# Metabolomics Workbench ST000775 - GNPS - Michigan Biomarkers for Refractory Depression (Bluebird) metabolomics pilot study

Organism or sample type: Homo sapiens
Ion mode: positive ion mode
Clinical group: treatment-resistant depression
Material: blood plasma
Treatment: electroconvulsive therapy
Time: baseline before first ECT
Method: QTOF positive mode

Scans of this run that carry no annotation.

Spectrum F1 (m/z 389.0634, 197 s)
mass <- c(116.969, 134.980, 195.036, 329.006, 329.243, 371.054, 389.063)
I <- c(305, 36, 999, 38, 205, 200, 82)

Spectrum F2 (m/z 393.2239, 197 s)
mass <- c(59.064, 115.076, 149.022, 150.029, 195.032, 209.127, 217.019, 253.098, 293.189, 306.912, 306.935, 308.962, 350.988, 351.302, 352.307, 352.329, 376.261)
I <- c(23, 36, 214, 36, 129, 32, 343, 47, 38, 71, 39, 26, 97, 83, 187, 21, 999)

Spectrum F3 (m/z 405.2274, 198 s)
mass <- c(59.064, 67.057, 95.090, 116.968, 132.092, 195.034, 211.146, 267.127, 283.039, 323.225, 341.238, 345.212, 346.025, 387.322, 405.227)
I <- c(19, 13, 16, 12, 6, 115, 24, 36, 28, 226, 10, 206, 10, 32, 999)

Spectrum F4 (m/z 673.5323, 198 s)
mass <- c(253.092, 315.224, 329.242, 367.279, 389.262, 613.418, 613.510, 631.515, 638.466, 673.528)
I <- c(21, 22, 999, 116, 53, 21, 50, 33, 29, 531)

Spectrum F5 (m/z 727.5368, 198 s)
mass <- c(309.209, 323.226, 327.218, 341.236, 383.247, 443.267, 607.492, 667.517, 727.540)
I <- c(213, 124, 42, 28, 87, 222, 137, 999, 56)

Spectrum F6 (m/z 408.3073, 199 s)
mass <- c(81.020, 94.027, 108.045, 123.073, 136.071, 149.022, 150.091, 164.106, 167.044, 178.122, 192.139, 195.113, 195.129, 206.153, 220.167, 221.175, 225.054, 236.162, 248.164, 249.194, 250.177, 266.175, 278.210, 294.163, 307.245, 307.261, 334.303, 362.303, 362.347, 367.290, 391.317, 391.349, 408.308)
I <- c(142, 121, 21, 45, 80, 152, 42, 63, 42, 130, 70, 29, 26, 99, 86, 805, 31, 73, 51, 31, 999, 345, 40, 81, 39, 23, 25, 237, 32, 49, 20, 47, 608)

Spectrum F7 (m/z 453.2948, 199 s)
mass <- c(59.061, 59.064, 195.031, 217.012, 217.031, 239.134, 239.150, 240.151, 249.052, 259.065, 327.073, 327.288, 435.279, 435.290, 435.302, 435.349, 436.372, 436.392)
I <- c(36, 31, 56, 306, 39, 21, 41, 247, 42, 999, 96, 864, 138, 28, 208, 28, 97, 83)

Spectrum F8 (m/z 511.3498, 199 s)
mass <- c(59.063, 59.072, 184.072, 217.026, 368.280, 390.970, 451.269, 494.416, 511.349)
I <- c(180, 111, 90, 49, 21, 241, 71, 25, 999)

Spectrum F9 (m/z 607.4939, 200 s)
mass <- c(59.063, 217.018, 323.224, 341.232, 411.046, 413.257, 487.230, 547.226, 547.268, 549.263, 549.362, 571.433, 607.487)
I <- c(32, 40, 999, 214, 39, 125, 25, 45, 36, 27, 27, 28, 449)

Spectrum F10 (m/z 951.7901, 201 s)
mass <- c(309.209, 323.226, 607.346, 607.388, 607.469, 607.494, 607.515, 667.515, 685.541, 891.764)
I <- c(52, 73, 21, 32, 66, 104, 41, 999, 21, 133)

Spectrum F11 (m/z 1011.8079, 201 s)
mass <- c(309.206, 327.221, 383.242, 667.516, 726.521, 727.455, 727.529, 891.782, 951.671, 951.700, 951.782, 951.804, 1011.823)
I <- c(74, 45, 29, 999, 80, 48, 110, 74, 80, 77, 46, 98, 367)

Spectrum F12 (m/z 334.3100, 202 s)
mass <- c(81.073, 95.089, 105.068, 107.089, 109.103, 129.056, 135.118, 140.069, 148.902, 181.161, 198.191, 212.192, 223.072, 231.225, 232.985, 261.236, 293.006, 293.016, 317.276, 317.297, 334.308)
I <- c(161, 251, 41, 205, 41, 135, 224, 352, 290, 53, 56, 115, 237, 121, 977, 64, 509, 136, 424, 71, 999)

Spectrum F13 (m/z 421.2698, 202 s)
mass <- c(59.060, 88.074, 113.000, 123.120, 154.939, 169.028, 195.034, 198.961, 257.001, 301.069, 338.967, 386.273, 404.331)
I <- c(47, 57, 246, 40, 30, 999, 34, 51, 279, 21, 413, 24, 73)

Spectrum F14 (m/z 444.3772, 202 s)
mass <- c(59.063, 323.230, 324.232, 342.232, 384.259, 409.366, 444.377)
I <- c(666, 20, 78, 18, 37, 15, 999)

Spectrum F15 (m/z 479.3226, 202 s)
mass <- c(59.063, 195.040, 314.988, 323.233, 396.998, 419.224, 444.364, 479.325)
I <- c(403, 122, 101, 22, 12, 62, 25, 999)

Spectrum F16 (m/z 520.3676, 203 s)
mass <- c(83.088, 100.114, 184.079, 337.274, 460.256, 503.303, 503.349, 503.393, 503.413, 520.365)
I <- c(40, 361, 80, 81, 63, 99, 132, 66, 127, 999)

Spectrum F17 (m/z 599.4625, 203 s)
mass <- c(164.114, 195.036, 217.015, 219.176, 219.201, 220.178, 220.223, 221.182, 314.992, 528.487, 539.201, 539.234, 539.265, 546.497, 564.493, 582.380, 582.403, 599.460)
I <- c(13, 14, 36, 513, 15, 593, 15, 270, 45, 42, 36, 160, 12, 126, 36, 78, 19, 999)

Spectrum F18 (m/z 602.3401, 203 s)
mass <- c(81.022, 150.091, 192.140, 195.025, 217.019, 219.171, 221.176, 249.166, 250.179, 266.167, 294.163, 334.227, 362.297, 384.190, 408.302, 408.324, 482.203, 482.249, 500.240)
I <- c(24, 58, 73, 44, 999, 62, 428, 33, 478, 149, 36, 58, 140, 62, 540, 156, 185, 46, 94)

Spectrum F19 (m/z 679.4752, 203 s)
mass <- c(83.084, 100.113, 124.997, 184.074, 185.082, 443.253, 575.229, 619.428, 679.478)
I <- c(12, 134, 18, 135, 44, 7, 21, 22, 999)

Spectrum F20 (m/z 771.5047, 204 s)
mass <- c(59.062, 173.134, 184.076, 195.036, 211.170, 217.023, 228.189, 228.205, 232.988, 342.959, 427.013, 445.016, 487.019, 487.045, 487.237, 577.350, 656.476, 667.370, 711.277, 711.336, 711.383, 711.460, 711.494, 713.184, 754.379, 754.518, 771.515)
I <- c(10, 15, 15, 102, 8, 12, 7, 21, 8, 10, 310, 53, 51, 72, 25, 27, 14, 29, 325, 15, 44, 69, 15, 7, 15, 31, 999)

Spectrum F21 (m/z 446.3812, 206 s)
mass <- c(59.063, 60.066, 69.072, 83.085, 100.110, 133.087, 165.092, 195.036, 281.244, 299.256, 325.978, 405.240, 405.303, 411.287, 411.318, 411.386, 429.219, 429.252, 429.331, 429.383, 446.379)
I <- c(390, 83, 15, 13, 46, 27, 66, 19, 54, 8, 33, 19, 56, 9, 136, 19, 38, 86, 135, 19, 999)

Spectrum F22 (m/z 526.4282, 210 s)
mass <- c(89.064, 133.077, 133.090, 138.107, 221.134, 265.161, 327.196, 327.218, 327.230, 509.385, 509.401, 526.424)
I <- c(143, 101, 64, 32, 27, 45, 304, 50, 83, 41, 21, 999)

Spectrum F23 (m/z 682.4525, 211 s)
mass <- c(59.065, 525.209, 581.270, 583.249, 608.285, 637.350, 665.300, 665.479, 665.504, 682.448)
I <- c(109, 34, 57, 9, 9, 124, 28, 95, 28, 999)

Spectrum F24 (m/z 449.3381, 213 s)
mass <- c(59.062, 116.969, 133.083, 147.020, 195.037, 238.931, 238.950, 240.946, 254.084, 254.979, 254.995, 256.974, 272.981, 300.278, 326.935, 330.935, 345.015, 359.216, 367.284, 368.349, 372.099, 386.340, 388.963, 389.330, 391.011, 391.255, 393.072, 405.047, 413.311, 430.876, 431.273, 432.313, 449.341)
I <- c(804, 42, 20, 29, 74, 17, 37, 20, 31, 17, 43, 26, 22, 19, 49, 28, 16, 19, 17, 33, 50, 17, 32, 30, 17, 17, 24, 17, 18, 18, 27, 23, 999)

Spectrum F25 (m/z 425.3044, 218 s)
mass <- c(57.073, 59.063, 89.062, 149.020, 150.023, 172.982, 195.035, 201.056, 211.108, 214.998, 215.016, 216.967, 220.967, 238.996, 239.150, 240.147, 244.925, 257.116, 259.028, 260.953, 261.001, 295.172, 304.889, 313.179, 321.007, 321.037, 323.228, 324.228, 362.957, 364.976, 365.111, 365.210, 408.295, 408.341, 408.372, 425.307)
I <- c(60, 135, 27, 31, 51, 73, 67, 145, 65, 51, 42, 33, 28, 84, 74, 30, 60, 312, 21, 36, 26, 22, 22, 457, 23, 46, 29, 23, 49, 55, 37, 85, 26, 64, 26, 999)

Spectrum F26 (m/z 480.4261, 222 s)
mass <- c(88.080, 89.060, 133.086, 149.049, 177.109, 195.035, 207.032, 223.063, 239.146, 265.022, 266.993, 281.049, 286.315, 297.084, 299.056, 315.999, 355.061, 355.081, 357.333, 371.092, 371.103, 427.325, 445.292, 445.366, 463.142, 463.395, 463.454, 480.425)
I <- c(22, 61, 64, 28, 46, 25, 75, 95, 59, 30, 27, 122, 57, 69, 24, 38, 27, 30, 26, 22, 46, 28, 23, 82, 46, 999, 25, 597)

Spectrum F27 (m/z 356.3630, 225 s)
mass <- c(59.062, 69.033, 100.115, 116.965, 122.104, 161.095, 249.182, 249.195, 253.150, 267.274, 267.997, 298.310, 339.315, 339.331, 356.365)
I <- c(999, 32, 23, 20, 20, 41, 68, 24, 101, 30, 30, 79, 34, 80, 502)

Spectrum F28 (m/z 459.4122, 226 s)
mass <- c(59.062, 69.046, 81.070, 100.995, 133.101, 195.036, 314.989, 323.247, 325.226, 338.965, 343.237, 371.178, 398.992, 403.201, 403.242, 424.375, 442.337)
I <- c(999, 26, 56, 31, 108, 87, 221, 56, 646, 57, 173, 180, 124, 563, 188, 128, 589)

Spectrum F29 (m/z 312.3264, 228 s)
mass <- c(55.055, 57.073, 59.068, 60.084, 81.070, 85.029, 88.080, 102.096, 116.965, 118.086, 144.137, 156.095, 193.155, 195.042, 221.111, 231.181, 237.089, 239.122, 251.913, 256.262, 277.212, 295.176, 295.191, 295.208, 312.325)
I <- c(8, 15, 11, 17, 8, 8, 13, 8, 6, 276, 7, 6, 7, 33, 26, 10, 8, 13, 24, 145, 17, 9, 31, 23, 999)

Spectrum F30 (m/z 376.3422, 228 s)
mass <- c(57.071, 71.087, 97.100, 109.099, 123.115, 256.964, 267.269, 274.971, 285.288, 295.213, 315.993, 341.302, 359.316, 376.337)
I <- c(41, 38, 29, 27, 36, 159, 168, 26, 38, 25, 107, 999, 576, 108)

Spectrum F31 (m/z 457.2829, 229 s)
mass <- c(59.065, 232.986, 233.001, 239.000, 256.967, 263.021, 289.033, 289.102, 292.908, 293.004, 293.037, 314.977, 314.991, 315.020, 323.226, 337.215, 337.241, 341.230, 341.246, 345.164, 350.932, 355.254, 396.925, 396.990, 397.022, 397.250, 397.274, 401.225, 401.253, 439.362, 440.255, 457.286)
I <- c(35, 142, 75, 102, 31, 16, 33, 42, 50, 124, 67, 175, 32, 26, 345, 27, 393, 18, 18, 263, 18, 64, 19, 452, 29, 19, 195, 564, 33, 31, 51, 999)

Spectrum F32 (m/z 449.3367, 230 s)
mass <- c(59.063, 116.964, 194.965, 195.034, 280.977, 285.002, 367.275, 387.092, 389.086, 449.339)
I <- c(999, 48, 23, 114, 74, 37, 35, 22, 22, 882)

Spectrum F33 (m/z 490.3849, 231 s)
mass <- c(83.087, 100.113, 195.038, 196.036, 296.320, 323.890, 378.100, 455.329, 490.381)
I <- c(111, 999, 28, 57, 140, 147, 317, 72, 722)

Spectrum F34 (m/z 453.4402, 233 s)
mass <- c(59.062, 71.087, 89.060, 89.067, 100.117, 133.083, 150.025, 151.151, 152.101, 156.966, 195.029, 217.022, 228.928, 239.148, 240.144, 240.156, 259.068, 318.212, 332.979, 333.024, 333.145, 335.001, 335.053, 418.385, 436.336, 436.366, 453.436)
I <- c(520, 26, 58, 19, 21, 47, 44, 25, 13, 13, 115, 540, 47, 329, 56, 48, 586, 18, 19, 37, 37, 19, 19, 147, 21, 359, 999)

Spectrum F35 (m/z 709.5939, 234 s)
mass <- c(59.052, 117.091, 175.130, 233.172, 291.221, 425.308, 692.375, 692.524, 692.558, 692.589, 709.585)
I <- c(23, 55, 88, 24, 27, 999, 31, 21, 184, 66, 449)

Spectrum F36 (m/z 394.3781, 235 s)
mass <- c(59.063, 133.091, 195.123, 232.983, 250.991, 293.002, 377.260, 377.317, 394.379)
I <- c(999, 23, 61, 137, 56, 134, 155, 111, 552)

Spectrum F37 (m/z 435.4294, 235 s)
mass <- c(83.088, 100.113, 195.037, 228.986, 314.985, 375.009, 375.276, 400.332)
I <- c(47, 999, 166, 22, 426, 202, 158, 298)

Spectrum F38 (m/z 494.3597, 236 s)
mass <- c(322.349, 340.353, 340.368, 340.389, 374.272, 374.287, 434.292, 435.282, 451.320, 476.365, 494.360)
I <- c(340, 80, 42, 13, 68, 12, 215, 30, 8, 65, 999)

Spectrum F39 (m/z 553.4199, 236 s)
mass <- c(59.063, 195.031, 195.042, 217.013, 225.185, 359.306, 371.225, 433.006, 493.355, 517.475, 535.469, 553.423)
I <- c(156, 11, 11, 8, 8, 10, 21, 22, 36, 24, 6, 999)

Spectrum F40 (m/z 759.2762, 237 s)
mass <- c(59.064, 147.065, 184.074, 185.068, 185.078, 281.055, 341.025, 371.040, 371.054, 416.043, 430.083, 504.086, 565.076, 653.098, 681.032, 759.276)
I <- c(110, 34, 225, 23, 33, 9, 21, 110, 287, 46, 81, 50, 208, 29, 29, 999)
